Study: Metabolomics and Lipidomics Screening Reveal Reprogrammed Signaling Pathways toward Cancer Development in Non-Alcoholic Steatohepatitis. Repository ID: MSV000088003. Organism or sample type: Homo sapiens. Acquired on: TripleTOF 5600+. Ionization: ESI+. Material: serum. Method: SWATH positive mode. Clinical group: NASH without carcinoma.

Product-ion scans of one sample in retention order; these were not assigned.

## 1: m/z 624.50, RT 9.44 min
621.258 10
620.758 23
620.260 56
619.756 55
619.490 10
617.464 10
612.236 10
611.244 31
610.189 13
594.221 8
537.213 12
499.221 7
497.203 20
382.175 12
355.073 9
337.152 8
313.158 18
177.107 9
167.092 15
166.088 100
120.082 56

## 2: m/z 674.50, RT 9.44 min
672.380 19
669.700 19
669.199 25
668.702 40
663.761 18
661.211 26
660.713 40
659.306 47
658.716 30
658.209 69
657.714 81
657.295 24
655.264 31
654.761 43
654.260 38
650.729 39
650.409 28
650.217 16
629.364 20
612.236 18
611.238 22
497.197 28
382.177 19
324.157 59
235.107 24
177.088 100
147.048 20
120.082 48

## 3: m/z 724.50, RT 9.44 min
721.769 13
721.266 23
720.767 12
719.260 14
718.763 32
718.258 48
717.763 20
711.266 12
710.774 21
710.455 12
710.273 34
709.775 20
706.201 12
704.334 22
703.341 39
700.778 21
700.286 41
699.784 83
699.282 100
698.787 60
690.273 19
673.382 18
655.258 17
654.758 20
654.260 14
497.201 13
324.157 36
235.108 17
177.088 74
147.049 13
120.081 25

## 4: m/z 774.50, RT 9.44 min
772.456 20
772.267 4
771.694 4
771.463 48
770.458 100
769.723 4
769.482 6
768.694 4
768.469 6
767.223 5
766.735 8
766.486 9
766.238 12
765.989 10
765.742 9
765.476 6
762.478 8
762.245 4
762.158 4
761.982 6
761.816 5
761.734 9
761.480 17
761.228 7
760.221 4
759.221 7
756.178 10
755.476 6
753.476 7
752.977 6
751.362 4
718.410 8
717.411 18
235.099 4
191.075 7
147.047 12

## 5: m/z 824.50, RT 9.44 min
824.504 27
822.516 26
822.274 40
822.017 54
821.770 87
821.519 100
821.270 66
819.494 29
818.504 35
817.770 24
817.514 43
817.266 71
817.018 47
816.755 37
816.499 33
814.749 27
814.492 56
812.488 35
811.485 63
809.520 29
809.010 31
808.824 30
808.512 38
806.468 42
806.412 37
805.402 96
803.493 33
803.240 29
799.504 28
798.840 31
798.503 35
794.243 27
793.998 38
793.749 38
793.496 34
789.250 26

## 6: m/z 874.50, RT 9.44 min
872.897 30
872.550 100
872.316 29
871.548 16
870.307 19
869.536 15
869.328 17
868.528 16
868.150 16
867.228 15
866.898 21
866.544 23
865.051 16
864.542 30
864.053 24
863.539 20
861.517 16
860.526 28
859.543 18
858.776 15
858.518 15
857.535 15
856.536 20
855.524 30
854.524 19
854.288 19
853.786 17
853.539 16
853.285 24
851.520 15
851.449 15
850.044 18
849.799 23
849.543 26
849.293 32
844.530 15

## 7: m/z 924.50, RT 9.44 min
922.568 18
921.536 37
920.585 19
920.076 15
919.577 22
918.567 30
917.569 64
916.575 100
915.577 16
915.315 19
914.812 15
914.569 15
912.061 15
911.584 20
911.282 19
910.579 41
910.247 47
909.912 55
909.578 35
909.317 28
909.060 16
908.820 23
908.558 18
907.567 17
905.563 21
905.330 17
905.071 23
904.819 17
904.567 41
904.250 19
903.912 27
903.578 15
902.549 16
902.162 17
901.052 16
900.563 18

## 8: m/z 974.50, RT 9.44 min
972.580 59
972.373 37
971.848 52
971.591 59
971.361 90
970.847 36
970.599 56
968.102 38
967.591 45
965.349 43
965.091 41
964.849 60
964.595 100
964.341 72
964.096 51
963.849 41
961.574 41
960.846 44
960.588 75
960.338 42
959.925 34
959.590 63
958.575 49
958.350 37
957.585 54
956.580 56
954.085 37
953.578 35
953.328 50
952.582 60
951.586 54
947.607 42
947.261 55
946.942 53
946.587 65
940.931 35

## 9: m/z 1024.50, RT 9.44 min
1022.284 67
1021.966 55
1021.632 98
1021.313 97
1020.975 79
1020.872 57
1020.621 73
1020.364 46
1019.887 64
1017.602 48
1017.342 50
1016.931 57
1016.593 95
1015.637 54
1015.388 57
1014.965 68
1014.508 52
1013.591 51
1011.594 87
1009.587 62
1007.341 60
1006.101 71
1005.592 100
1004.606 83
1004.284 49
1003.908 64
1003.610 65
1002.863 49
1002.591 70
1001.607 71
1001.106 49
998.617 54
992.359 47
992.130 50
990.604 46
984.622 51

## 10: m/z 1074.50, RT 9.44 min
1072.646 19
1070.909 21
1063.776 21
1062.146 20
1061.141 25
1060.143 23
1059.321 20
1058.945 20
1058.641 33
1058.416 19
1058.346 36
1058.008 27
1057.651 35
1057.401 35
1056.541 24
1056.384 99
1055.572 43
1055.406 40
1054.286 22
1053.921 24
1053.616 44
1052.411 20
1052.002 23
1047.415 19
1046.417 47
1045.418 66
1028.399 26
928.361 21
927.345 36
926.355 100
909.331 32
870.339 19
869.333 43
741.288 29
740.289 63
611.244 21

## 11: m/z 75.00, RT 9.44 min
72.081 7
72.044 4
70.067 10
69.045 18
68.049 4
65.038 4
61.038 13
60.083 5
60.054 3
59.051 100
58.066 4
56.046 2
53.039 12
53.003 13

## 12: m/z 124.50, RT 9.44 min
122.098 10
121.096 7
121.028 17
120.080 5
119.090 8
118.086 100
116.070 9
115.048 5
114.090 7
108.076 8
106.064 6
104.053 3
100.074 3
94.067 4
93.060 8
91.053 8
89.056 5
84.047 4
83.050 4
81.065 4
79.052 6
77.039 10
73.064 9
72.080 14
71.065 4
70.064 23
69.069 7
67.056 6
66.039 4
65.038 18
60.043 6
59.072 25
59.049 20
58.065 58
56.048 4
55.054 8
